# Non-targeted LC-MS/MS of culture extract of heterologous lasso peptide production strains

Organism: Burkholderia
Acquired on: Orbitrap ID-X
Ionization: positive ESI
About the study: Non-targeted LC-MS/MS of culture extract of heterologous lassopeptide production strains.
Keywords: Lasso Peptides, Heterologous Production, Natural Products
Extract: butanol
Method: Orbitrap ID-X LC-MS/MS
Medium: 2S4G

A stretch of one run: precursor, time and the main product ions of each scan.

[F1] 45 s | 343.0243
Peak m/z: 62.982; 70.065; 132.003; 137.901; 159.051; 189.062; 191.078; 207.051; 207.072; 219.083
norm. int.: 100.0; 3.9; 7.0; 3.1; 4.6; 47.1; 12.5; 54.2; 58.6; 8.1

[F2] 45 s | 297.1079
Peak m/z: 90.977; 161.019; 252.004; 280.083; 297.109
norm. int.: 12.9; 7.3; 10.6; 10.9; 100.0

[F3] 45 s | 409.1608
Peak m/z: 90.977; 147.042; 159.051; 219.085; 220.087; 235.054; 236.034; 253.061; 316.181; 325.120; 349.132; 367.141
norm. int.: 16.7; 5.7; 7.3; 27.5; 11.4; 100.0; 27.1; 83.3; 6.2; 6.6; 20.4; 6.8

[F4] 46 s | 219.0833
Peak m/z: 62.982; 86.993; 159.051; 160.087; 177.061; 202.057; 219.083
norm. int.: 47.2; 25.6; 100.0; 3.4; 51.3; 3.5; 35.9

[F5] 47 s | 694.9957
Peak m/z: 159.051; 164.029; 164.921; 180.003; 200.040; 210.017; 219.083; 219.107; 220.087; 225.991; 235.057; 313.126; 345.151; 351.175; 355.058; 360.123; 373.158; 374.162; 389.133; 418.082; 486.194; 501.161
norm. int.: 5.6; 18.2; 4.1; 4.6; 3.8; 16.2; 100.0; 5.9; 4.4; 6.2; 10.1; 12.8; 29.6; 4.2; 5.0; 14.5; 99.1; 6.2; 6.8; 5.4; 9.3; 7.6

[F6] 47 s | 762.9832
Peak m/z: 86.066; 146.019; 153.073; 164.030; 175.120; 177.219; 210.018; 219.084; 225.991; 235.058; 345.154; 360.124; 373.160; 374.160; 389.132; 397.046; 406.114; 460.191; 485.938; 657.402; 721.151
norm. int.: 4.2; 8.4; 6.5; 20.9; 16.5; 7.5; 41.8; 100.0; 13.6; 10.1; 12.7; 11.6; 92.2; 13.3; 12.3; 10.9; 12.0; 16.1; 7.6; 8.8; 8.1

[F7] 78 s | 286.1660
Peak m/z: 70.065; 113.021; 143.032; 154.084; 166.084; 171.051; 172.059; 188.105; 196.095; 206.116; 224.127; 226.106; 242.137; 250.106; 268.117
norm. int.: 12.2; 38.0; 4.0; 42.1; 5.0; 34.3; 21.4; 7.6; 100.0; 9.7; 3.6; 5.3; 3.0; 6.9; 5.4

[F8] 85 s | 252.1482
Peak m/z: 82.053; 83.056; 83.061; 86.097; 87.100; 95.061; 110.072; 111.075; 166.063; 167.066; 178.136; 179.139; 224.161
norm. int.: 8.5; 3.3; 3.6; 19.2; 11.6; 4.1; 100.0; 63.1; 4.6; 6.0; 4.7; 19.6; 6.0

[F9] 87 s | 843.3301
Peak m/z: 197.961; 200.128; 210.113; 213.045; 218.139; 228.123; 245.035; 246.134; 258.043; 259.050; 264.144; 275.046; 317.056; 329.056; 371.067; 388.130; 389.077; 430.139; 448.150; 466.139; 508.149; 526.160
norm. int.: 8.9; 19.2; 37.5; 16.9; 12.2; 22.9; 4.9; 100.0; 24.0; 13.6; 33.8; 17.6; 10.5; 90.7; 6.2; 29.0; 58.1; 5.7; 32.8; 18.2; 5.3; 17.3

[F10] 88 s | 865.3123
Peak m/z: 235.027; 267.017; 279.017; 280.025; 281.032; 286.126; 294.100; 297.027; 321.027; 339.037; 351.037; 357.048; 393.049; 410.111; 411.059; 452.121; 462.141; 470.132; 602.171
norm. int.: 8.2; 17.3; 4.6; 62.6; 4.8; 10.2; 4.2; 7.8; 3.3; 15.4; 52.1; 5.5; 3.0; 100.0; 18.6; 3.2; 4.4; 56.3; 3.9

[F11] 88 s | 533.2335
Peak m/z: 127.087; 154.049; 195.076; 220.108; 246.136; 248.103; 251.102; 265.130; 266.114; 277.130; 305.125; 308.124; 323.136; 365.146; 379.162; 389.147; 402.178; 404.195; 420.190; 462.200; 489.247; 533.237
norm. int.: 1.7; 1.6; 2.5; 4.0; 3.9; 2.2; 2.1; 2.0; 3.0; 18.5; 10.5; 5.5; 20.9; 2.1; 2.7; 1.6; 2.4; 3.3; 44.7; 8.6; 3.0; 100.0

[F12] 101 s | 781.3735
Peak m/z: 127.087; 132.065; 155.081; 229.118; 254.150; 286.140; 385.208
norm. int.: 5.2; 4.2; 3.8; 100.0; 5.7; 13.0; 41.9

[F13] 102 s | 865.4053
Peak m/z: 127.086; 155.081; 187.107; 226.119; 244.129; 283.141; 451.229; 469.241; 491.223; 492.224; 493.226; 499.246
norm. int.: 13.5; 7.8; 42.7; 4.4; 19.5; 10.2; 3.4; 100.0; 3.9; 4.5; 3.2; 3.1

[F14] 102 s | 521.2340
Peak m/z: 164.107; 195.075; 200.129; 218.140; 250.117; 263.113; 266.112; 276.121; 277.156; 278.112; 291.109; 307.139; 309.119; 335.135; 353.145; 406.172; 432.188; 450.198; 467.215; 477.209; 503.227; 521.235
norm. int.: 4.0; 1.9; 6.6; 2.0; 2.8; 2.9; 9.8; 1.8; 5.1; 2.4; 2.2; 5.8; 4.5; 4.4; 11.1; 15.9; 3.9; 57.4; 4.1; 5.3; 1.9; 100.0

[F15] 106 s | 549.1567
Peak m/z: 120.081; 151.008; 151.992; 160.992; 163.008; 165.971; 166.086; 175.008; 179.003; 179.987; 188.987; 192.982; 206.998; 213.124; 220.977; 221.014; 222.021; 238.016; 294.082; 328.162; 340.087; 385.085
norm. int.: 9.9; 5.7; 9.1; 10.2; 6.1; 18.9; 7.1; 100.0; 25.5; 19.0; 12.7; 5.7; 37.4; 8.4; 7.1; 12.3; 7.2; 9.4; 54.3; 6.0; 38.1; 23.2

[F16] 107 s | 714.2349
Peak m/z: 151.992; 160.992; 165.971; 175.008; 179.003; 179.987; 183.982; 188.987; 192.982; 206.998; 220.977; 221.014; 222.021; 229.118; 238.016; 294.082; 339.079; 340.087; 367.073; 384.077; 385.085; 549.154
norm. int.: 6.0; 5.4; 9.7; 60.8; 15.6; 11.5; 4.0; 7.3; 4.0; 24.6; 5.0; 10.1; 3.7; 5.2; 4.7; 54.4; 3.7; 100.0; 4.3; 5.1; 34.0; 8.3

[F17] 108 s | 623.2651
Peak m/z: 127.087; 187.109; 212.080; 266.112; 281.112; 307.180; 312.093; 339.168; 340.171; 347.139; 363.168; 420.191; 432.189; 434.206; 462.202; 491.228; 503.224; 516.210; 533.239; 552.235; 587.249; 623.273
norm. int.: 8.1; 7.3; 5.5; 7.0; 4.9; 11.2; 7.0; 7.3; 5.7; 5.0; 11.7; 39.4; 7.8; 41.1; 26.7; 92.0; 9.4; 5.7; 49.1; 10.3; 11.5; 100.0

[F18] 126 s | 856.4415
Peak m/z: 127.086; 132.065; 171.076; 173.091; 187.108; 229.118; 268.128; 270.192; 279.137; 286.140; 399.188; 399.249; 400.223; 456.256; 457.250; 555.279
norm. int.: 6.0; 3.7; 13.7; 3.6; 3.2; 56.3; 5.5; 7.7; 4.3; 10.7; 100.0; 3.7; 3.0; 3.1; 9.4; 8.5

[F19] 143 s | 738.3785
Peak m/z: 86.061; 127.089; 153.105; 155.084; 171.079; 181.137; 187.111; 242.118; 244.134; 268.135; 285.162; 299.141; 311.177; 313.193; 325.157; 339.173; 368.201; 396.196; 453.218; 467.270; 495.266; 552.289
norm. int.: 16.0; 82.1; 13.4; 27.4; 16.3; 15.5; 35.6; 25.3; 20.8; 21.5; 12.9; 17.8; 16.2; 15.9; 15.1; 25.6; 21.6; 63.9; 13.2; 33.9; 100.0; 47.1

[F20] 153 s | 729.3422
Peak m/z: 86.062; 86.098; 127.089; 143.085; 155.085; 171.080; 195.154; 205.087; 223.150; 224.109; 242.120; 281.132; 299.143; 310.184; 318.092; 318.138; 342.222; 366.223; 370.218; 384.235; 394.219; 412.231
norm. int.: 23.8; 7.2; 12.5; 9.8; 7.1; 20.8; 23.8; 8.5; 11.0; 15.4; 12.1; 9.5; 11.3; 6.1; 7.6; 100.0; 6.2; 13.0; 8.5; 58.4; 24.7; 55.5

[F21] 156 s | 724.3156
Peak m/z: 85.041; 86.061; 115.088; 120.083; 143.084; 147.079; 171.079; 214.123; 218.118; 242.118; 255.118; 273.129; 283.114; 285.162; 291.140; 313.157; 388.129; 388.191; 453.186; 524.224; 595.264; 670.296
norm. int.: 3.9; 7.7; 3.3; 3.2; 11.3; 4.0; 28.3; 5.3; 3.0; 53.6; 43.6; 5.4; 23.7; 11.4; 3.2; 33.5; 4.0; 100.0; 9.5; 12.1; 6.5; 9.5

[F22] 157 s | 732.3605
Peak m/z: 166.056; 171.079; 199.111; 263.111; 320.134; 369.184; 433.113; 433.184
norm. int.: 5.8; 5.4; 11.5; 46.1; 11.7; 9.0; 4.2; 100.0

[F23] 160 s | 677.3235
Peak m/z: 293.159; 308.122; 321.153; 365.143; 379.160; 436.181; 507.218; 549.264; 560.281; 571.248; 606.286; 642.286; 677.323
norm. int.: 3.7; 5.7; 2.2; 4.6; 10.8; 7.1; 3.6; 8.8; 3.8; 4.5; 58.3; 3.2; 100.0

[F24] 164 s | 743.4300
Peak m/z: 86.060; 86.096; 127.087; 183.149; 189.087; 229.155; 256.129; 286.177; 341.218; 357.213; 369.213; 387.224; 458.261
norm. int.: 3.5; 5.0; 3.9; 5.9; 35.2; 100.0; 3.5; 9.0; 4.0; 11.5; 3.3; 41.3; 7.7

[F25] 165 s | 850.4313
Peak m/z: 143.082; 171.077; 183.149; 229.155; 260.124; 286.177; 387.224; 464.213
norm. int.: 3.4; 9.3; 3.1; 50.8; 100.0; 4.6; 25.6; 11.6

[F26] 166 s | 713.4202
Peak m/z: 116.063; 116.073; 127.089; 129.093; 129.105; 157.101; 173.069; 173.096; 183.154; 211.150; 214.124; 227.145; 256.172; 272.131; 272.168; 285.200; 286.184; 313.151; 313.196; 410.251; 428.192; 428.262
norm. int.: 8.7; 63.2; 5.8; 4.1; 31.2; 17.1; 3.2; 100.0; 6.0; 15.7; 7.5; 4.4; 24.6; 4.7; 60.3; 14.3; 4.1; 3.5; 44.1; 3.9; 3.4; 58.4

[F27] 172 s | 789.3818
Peak m/z: 143.118; 166.053; 171.077; 199.108; 240.135; 258.145; 263.106; 320.128; 339.203; 369.178; 433.176; 789.379
norm. int.: 8.0; 4.2; 4.7; 8.3; 13.0; 4.8; 39.4; 9.9; 3.3; 7.5; 100.0; 12.4

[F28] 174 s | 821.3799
Peak m/z: 120.080; 127.086; 143.081; 155.081; 171.076; 172.079; 173.091; 240.170; 242.113; 243.116; 268.165; 269.124; 285.155; 297.191; 313.150; 314.153; 325.187; 388.183; 389.186; 440.250; 676.312; 747.350
norm. int.: 7.2; 24.3; 12.2; 24.5; 26.5; 6.1; 19.1; 6.5; 46.3; 18.4; 15.1; 10.4; 7.7; 8.3; 20.8; 12.2; 23.2; 97.2; 79.0; 100.0; 12.3; 6.7

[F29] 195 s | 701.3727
Peak m/z: 86.098; 116.072; 127.089; 155.084; 171.079; 173.095; 200.132; 251.144; 261.128; 270.100; 270.115; 270.150; 279.140; 297.151; 360.199; 369.221; 378.211; 416.223; 647.352
norm. int.: 3.1; 17.5; 5.3; 15.2; 7.7; 24.8; 3.5; 9.7; 16.9; 3.3; 5.1; 100.0; 19.5; 5.5; 12.2; 3.3; 24.8; 8.7; 11.1

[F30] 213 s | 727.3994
Peak m/z: 86.098; 116.073; 155.085; 173.096; 270.099; 270.116; 270.152; 309.164; 327.175; 329.202; 341.191; 359.202; 430.278; 440.263; 458.273; 727.401
norm. int.: 14.1; 16.4; 12.5; 22.1; 3.3; 9.0; 100.0; 3.4; 3.9; 6.2; 11.8; 6.0; 5.1; 8.4; 10.9; 14.1

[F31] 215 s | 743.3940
Peak m/z: 86.061; 86.098; 129.104; 143.084; 157.100; 171.079; 197.168; 205.086; 211.148; 214.123; 225.164; 228.139; 285.198; 299.214; 313.193; 318.090; 318.136; 324.235; 327.209; 381.258; 398.285; 426.280
norm. int.: 20.3; 6.2; 16.4; 7.4; 6.1; 17.4; 14.2; 8.0; 6.7; 5.3; 10.8; 6.2; 7.4; 11.7; 21.1; 4.7; 100.0; 8.1; 18.9; 5.0; 32.8; 38.3

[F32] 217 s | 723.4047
Peak m/z: 86.098; 127.089; 155.084; 155.121; 169.137; 171.080; 171.116; 183.116; 215.143; 238.123; 254.155; 256.134; 272.166; 286.182; 313.157; 363.210; 420.233; 470.270; 491.271; 509.282; 519.236; 527.293
norm. int.: 15.2; 56.1; 41.7; 16.4; 40.2; 14.7; 14.9; 30.5; 100.0; 25.6; 18.0; 26.5; 43.5; 17.8; 19.0; 17.9; 23.1; 25.5; 16.4; 20.7; 16.4; 60.5

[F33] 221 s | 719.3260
Peak m/z: 108.046; 127.089; 171.080; 205.077; 205.101; 221.133; 223.112; 233.097; 249.128; 263.144; 320.134; 364.158; 403.170; 421.181; 433.218; 472.229; 506.271; 522.245; 530.271; 534.267; 550.241; 665.309
norm. int.: 6.4; 5.7; 8.3; 5.9; 100.0; 31.2; 6.5; 30.5; 8.7; 6.0; 5.2; 14.4; 21.0; 35.3; 6.0; 6.6; 10.7; 15.9; 5.7; 12.7; 25.0; 25.4

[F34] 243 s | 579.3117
Peak m/z: 308.159; 323.171; 325.149; 369.176; 422.203; 448.218; 466.229; 535.287; 579.314
norm. int.: 4.4; 3.3; 2.7; 8.9; 13.9; 3.3; 86.7; 3.4; 100.0

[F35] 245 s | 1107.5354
Peak m/z: 143.082; 171.077; 188.103; 220.097; 256.166; 284.161; 353.219; 375.167; 401.135; 415.220; 460.256; 488.251; 489.234; 619.309
norm. int.: 3.4; 19.3; 7.5; 15.8; 4.4; 20.0; 15.4; 3.3; 11.2; 26.4; 12.6; 30.2; 100.0; 7.4

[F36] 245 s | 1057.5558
Peak m/z: 171.077; 220.097; 221.101; 229.155; 230.158; 286.177; 287.180; 353.219; 354.222; 399.225; 400.228; 401.136; 402.138; 489.234; 490.237; 569.330; 570.332
norm. int.: 8.8; 11.0; 3.6; 61.4; 16.4; 9.6; 3.3; 12.3; 5.9; 100.0; 56.9; 6.7; 3.9; 44.9; 37.7; 14.9; 17.5

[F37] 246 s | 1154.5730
Peak m/z: 220.097; 337.187; 353.219; 365.183; 401.135; 422.205; 489.234; 535.287
norm. int.: 15.5; 7.3; 14.5; 4.5; 11.5; 18.5; 100.0; 11.6

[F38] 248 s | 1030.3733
Peak m/z: 127.086; 155.081; 215.139; 220.097; 229.155; 230.158; 272.161; 286.176; 287.179; 353.218; 385.245; 390.112; 414.052; 426.051; 433.118; 454.046; 489.234; 490.237; 524.134; 541.333; 542.145; 542.337
norm. int.: 6.1; 4.4; 6.2; 4.6; 24.9; 7.2; 4.2; 13.2; 4.9; 3.9; 6.0; 4.3; 5.9; 13.1; 4.9; 14.2; 21.9; 11.6; 10.8; 14.7; 100.0; 15.7

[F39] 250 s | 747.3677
Peak m/z: 86.062; 86.098; 120.083; 132.069; 143.085; 171.080; 177.106; 186.092; 188.108; 254.157; 256.172; 260.131; 284.129; 284.168; 305.169; 373.233; 415.231; 460.268; 488.263; 543.293; 588.331; 616.326
norm. int.: 23.6; 19.5; 38.5; 12.9; 19.6; 100.0; 10.6; 8.2; 26.6; 7.2; 14.0; 34.7; 6.7; 78.4; 16.7; 8.7; 74.1; 10.9; 15.9; 8.4; 28.6; 51.7

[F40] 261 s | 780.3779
Peak m/z: 86.096; 159.113; 183.113; 187.144; 201.123; 215.139; 270.145; 288.156; 295.165; 321.156; 339.166; 357.177; 367.162; 385.172; 396.214; 432.189; 450.198; 468.209; 486.219; 581.292; 599.305; 780.389
norm. int.: 4.9; 11.7; 8.1; 24.2; 7.0; 10.5; 18.6; 4.8; 4.2; 9.1; 14.7; 23.2; 9.3; 15.1; 4.3; 4.2; 7.8; 100.0; 43.4; 28.6; 4.3; 4.2

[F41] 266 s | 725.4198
Peak m/z: 86.061; 86.098; 127.089; 155.084; 169.136; 171.079; 183.152; 215.143; 226.159; 229.159; 254.155; 286.182; 339.209; 385.215; 399.232; 440.260; 456.219; 479.271; 482.306; 497.281; 539.329; 555.324
norm. int.: 18.7; 43.7; 74.0; 60.4; 53.5; 47.9; 31.2; 27.3; 19.9; 100.0; 28.3; 49.9; 19.5; 25.4; 42.5; 27.5; 23.1; 24.1; 27.3; 24.0; 60.5; 43.5

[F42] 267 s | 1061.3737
Peak m/z: 127.086; 171.075; 229.155; 263.139; 314.994; 332.021; 340.175; 397.086; 398.069; 415.096; 433.210; 434.210; 443.091; 468.164; 495.170; 513.180; 527.281; 531.190; 575.317; 590.260; 955.272; 1043.368
norm. int.: 4.4; 7.9; 5.6; 9.1; 4.4; 14.1; 4.2; 10.3; 9.8; 99.4; 13.5; 3.8; 42.3; 4.0; 16.2; 87.5; 11.1; 100.0; 5.4; 3.7; 4.4; 7.2

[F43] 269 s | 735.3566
Peak m/z: 86.061; 127.089; 155.084; 171.080; 221.133; 249.128; 255.118; 263.110; 263.144; 268.171; 283.114; 320.167; 387.211; 399.233; 419.202; 433.144; 433.218; 681.339
norm. int.: 4.6; 7.0; 10.3; 10.5; 15.8; 7.9; 4.7; 4.0; 71.8; 5.0; 3.7; 12.1; 3.3; 6.4; 3.7; 4.3; 100.0; 6.7

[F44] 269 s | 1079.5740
Peak m/z: 200.139; 215.139; 229.155; 308.198; 368.230; 391.235; 396.226; 399.225; 409.246; 511.251; 537.303; 620.342; 635.352; 638.352; 653.363; 663.346; 681.356; 764.430; 834.473; 852.483; 865.478; 1079.582
norm. int.: 7.9; 6.7; 20.6; 13.5; 9.5; 7.1; 6.0; 21.9; 8.1; 6.8; 9.4; 9.9; 7.4; 17.7; 11.1; 9.1; 13.0; 6.3; 5.8; 69.3; 18.1; 100.0

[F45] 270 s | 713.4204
Peak m/z: 86.061; 86.098; 127.089; 129.104; 143.120; 155.084; 171.079; 197.168; 225.164; 229.159; 285.198; 286.182; 288.161; 299.214; 313.193; 324.234; 327.209; 398.285; 426.280; 444.255; 467.270; 713.420
norm. int.: 24.9; 22.9; 13.0; 18.0; 11.2; 13.0; 25.2; 15.5; 13.5; 45.0; 9.6; 16.7; 100.0; 14.3; 21.4; 8.5; 23.2; 34.1; 37.2; 9.5; 9.7; 10.0

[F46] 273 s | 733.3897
Peak m/z: 86.061; 120.083; 143.084; 143.120; 171.080; 177.106; 188.107; 189.127; 214.123; 242.118; 259.146; 263.144; 299.141; 313.194; 341.189; 370.216; 398.212; 418.218; 446.213; 517.287; 529.309; 545.283
norm. int.: 18.9; 8.7; 12.2; 9.4; 53.8; 8.1; 18.8; 6.3; 6.4; 100.0; 10.8; 5.7; 11.5; 46.2; 39.7; 11.1; 14.5; 19.4; 26.4; 17.0; 75.9; 35.0

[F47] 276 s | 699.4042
Peak m/z: 86.061; 86.098; 127.089; 143.084; 143.120; 155.084; 171.080; 181.137; 188.106; 242.155; 270.150; 288.161; 313.193; 341.188; 412.264; 440.260; 454.275; 455.279; 483.297; 511.294; 529.309; 699.396
norm. int.: 28.0; 33.1; 16.8; 20.9; 15.1; 16.8; 100.0; 12.2; 25.2; 27.6; 73.3; 17.1; 15.9; 40.7; 26.4; 21.8; 13.7; 19.9; 22.8; 25.2; 87.4; 17.5

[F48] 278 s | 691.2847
Peak m/z: 84.081; 121.029; 195.065; 196.069; 208.073; 234.124; 244.108; 260.103; 335.103; 352.129; 364.129; 376.197; 397.150; 415.161; 435.202; 480.223; 496.217; 512.212; 569.245; 599.222; 616.236; 691.280
norm. int.: 13.1; 44.4; 36.7; 13.0; 100.0; 4.7; 4.8; 3.9; 8.6; 5.3; 8.9; 6.8; 17.6; 6.6; 4.7; 14.2; 5.9; 5.9; 4.0; 4.0; 13.0; 22.0

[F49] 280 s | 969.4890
Peak m/z: 127.087; 171.076; 183.149; 229.155; 240.134; 241.119; 258.145; 268.129; 286.140; 286.177; 353.218; 381.214; 399.224; 458.188; 512.308; 525.266; 543.277; 553.259; 571.272; 684.348; 741.341; 969.486
norm. int.: 4.1; 8.6; 3.8; 63.9; 3.2; 5.4; 3.8; 3.7; 7.5; 10.9; 7.8; 3.3; 100.0; 6.1; 5.2; 4.1; 7.1; 3.7; 13.1; 5.1; 3.5; 20.4

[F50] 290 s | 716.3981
Peak m/z: 86.098; 127.089; 155.085; 263.111; 263.146; 320.169; 417.126; 417.156; 417.225; 516.295
norm. int.: 4.7; 12.9; 15.6; 6.6; 76.4; 25.4; 3.3; 6.5; 100.0; 3.5

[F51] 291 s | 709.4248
Peak m/z: 86.098; 127.089; 155.084; 159.094; 169.136; 183.152; 197.132; 226.160; 254.155; 268.171; 311.177; 325.194; 379.242; 381.259; 385.253; 396.269; 424.264; 442.275; 456.291; 493.323; 521.318; 709.435
norm. int.: 25.5; 90.4; 100.0; 12.8; 46.4; 16.9; 21.8; 15.8; 40.5; 48.2; 16.1; 17.8; 13.2; 11.2; 51.6; 12.1; 15.5; 52.8; 34.8; 17.4; 36.5; 80.4

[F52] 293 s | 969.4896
Peak m/z: 127.086; 171.076; 183.149; 229.155; 241.119; 268.130; 286.141; 286.177; 353.219; 399.226; 401.169; 458.189; 525.269; 543.278; 553.263; 571.274; 741.342; 969.492
norm. int.: 4.4; 8.2; 3.5; 58.5; 6.4; 3.3; 7.2; 10.5; 6.3; 100.0; 4.1; 4.0; 3.1; 6.8; 3.7; 11.9; 3.1; 13.1

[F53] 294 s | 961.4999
Peak m/z: 127.086; 155.081; 228.098; 263.139; 320.161; 396.188; 414.200; 417.214; 509.269; 527.282; 545.292; 961.497
norm. int.: 7.8; 9.7; 5.8; 54.7; 18.2; 5.4; 3.7; 100.0; 3.7; 5.8; 4.3; 18.3

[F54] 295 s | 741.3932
Peak m/z: 86.061; 86.098; 127.089; 155.084; 171.079; 183.153; 194.096; 195.153; 212.107; 263.144; 268.171; 269.166; 320.167; 337.230; 376.242; 394.254; 422.249; 451.275; 461.260; 479.271; 530.308; 587.331
norm. int.: 20.4; 35.9; 100.0; 76.5; 25.9; 84.4; 23.9; 25.6; 37.7; 63.3; 20.2; 21.0; 48.0; 23.0; 20.9; 78.0; 85.3; 24.4; 24.3; 64.5; 32.3; 20.5

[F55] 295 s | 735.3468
Peak m/z: 130.068; 156.084; 159.095; 169.080; 170.064; 171.080; 201.128; 214.077; 214.103; 219.139; 270.152; 271.130; 283.131; 313.137; 327.175; 328.153; 331.149; 345.181; 356.148; 373.176; 430.199; 517.233
norm. int.: 41.5; 14.2; 58.5; 8.5; 17.7; 10.4; 11.5; 9.2; 100.0; 11.4; 8.0; 7.9; 11.6; 8.5; 6.7; 13.1; 7.8; 57.1; 19.3; 47.5; 20.1; 9.7

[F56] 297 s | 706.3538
Peak m/z: 86.098; 120.083; 189.106; 244.134; 245.136; 359.171; 359.212; 391.204; 405.219; 416.235; 444.231; 462.241; 510.338; 538.272; 552.290; 559.289; 593.283; 609.312; 706.359
norm. int.: 3.6; 5.3; 2.7; 3.8; 3.0; 2.8; 6.6; 2.5; 3.1; 3.0; 2.1; 11.9; 4.4; 2.0; 2.7; 63.7; 3.1; 4.3; 100.0

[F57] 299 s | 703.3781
Peak m/z: 84.083; 86.062; 86.098; 127.089; 130.068; 159.079; 159.095; 169.138; 171.080; 185.169; 187.091; 187.148; 242.124; 272.168; 281.132; 315.154; 398.193; 416.205; 511.279; 529.290; 532.289; 645.374
norm. int.: 18.4; 17.4; 46.3; 13.8; 21.1; 14.9; 100.0; 13.8; 29.8; 12.9; 14.0; 18.3; 13.0; 21.8; 14.4; 15.7; 35.8; 26.1; 42.8; 21.6; 16.2; 23.4

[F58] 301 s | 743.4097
Peak m/z: 84.082; 86.098; 120.083; 127.089; 155.084; 169.136; 171.079; 183.152; 191.121; 197.132; 212.106; 226.159; 250.160; 254.155; 268.171; 311.178; 325.194; 419.238; 476.260; 493.322; 521.318; 743.415
norm. int.: 16.1; 33.4; 10.8; 100.0; 77.0; 64.4; 11.7; 19.6; 31.0; 23.6; 10.5; 12.4; 12.9; 31.3; 11.0; 22.3; 12.1; 47.7; 47.4; 18.1; 33.3; 89.2

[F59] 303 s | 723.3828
Peak m/z: 86.098; 127.089; 155.084; 169.136; 183.152; 205.101; 211.148; 212.107; 229.159; 240.102; 240.175; 252.139; 302.156; 311.141; 337.188; 337.230; 359.178; 365.225; 382.180; 394.254; 422.248; 569.317
norm. int.: 21.3; 54.2; 69.0; 10.4; 57.0; 9.8; 13.6; 9.7; 55.8; 24.3; 11.5; 17.4; 100.0; 77.4; 10.0; 47.3; 59.5; 26.8; 57.8; 28.3; 20.3; 13.2

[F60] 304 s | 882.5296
Peak m/z: 169.135; 183.151; 195.115; 197.130; 211.146; 294.185; 308.201; 310.216; 379.276; 407.271; 476.288; 492.360; 494.303; 520.355; 551.326; 607.388; 636.415; 664.410; 672.400; 769.454; 777.495; 882.538
norm. int.: 21.2; 29.1; 9.3; 19.5; 24.3; 54.9; 14.1; 11.0; 26.9; 70.3; 11.0; 10.6; 14.1; 31.3; 9.0; 11.3; 16.2; 25.9; 11.9; 48.2; 39.4; 100.0
